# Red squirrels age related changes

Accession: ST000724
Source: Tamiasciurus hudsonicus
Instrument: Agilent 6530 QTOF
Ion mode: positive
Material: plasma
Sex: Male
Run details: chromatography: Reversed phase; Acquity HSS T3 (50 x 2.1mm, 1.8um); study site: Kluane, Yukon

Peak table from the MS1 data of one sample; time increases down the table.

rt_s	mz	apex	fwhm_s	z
368	183.079	3.1e3	5	-
371	211.142	3.5e3	6	1
373	155.071	8.3e3	8	1
373	81.035	3.2e3	7	-
377	239.090	3.1e3	4	-
383	252.135	4.2e3	5	-
384	260.186	3.7e3	5	-
386	203.139	4.5e3	6	-
387	255.076	1.4e4	5	1
387	234.096	4.9e3	6	-
387	203.140	4.6e3	6	-
387	130.066	4.2e3	6	-
388	169.086	2.0e4	5	1
388	137.060	1.9e4	5	1
388	113.027	3.9e3	5	-
388	155.071	6.7e3	5	1
388	398.192	5.3e3	7	1
390	160.133	1.7e4	5	1
390	114.128	4.9e3	5	-
391	385.130	6.2e3	5	1
391	380.173	3.3e3	6	1
392	171.100	5.3e3	7	1
394	239.139	3.9e3	4	-
395	167.069	3.3e3	6	-
397	273.086	6.7e3	6	-
400	107.049	9.4e3	5	1
400	189.054	7.0e3	6	-
400	149.060	4.9e3	4	-
403	232.155	4.9e3	7	-
404	208.134	4.0e3	4	-
404	274.176	1.0e4	6	1
404	369.132	8.6e3	5	1
404	364.176	6.3e3	5	1
404	283.134	3.7e3	5	-
404	285.150	3.3e3	3	-
405	329.139	6.5e3	5	-
408	139.111	1.2e4	5	1
408	83.050	3.1e3	5	-
408	371.230	3.3e3	3	1
409	371.169	8.0e3	5	1
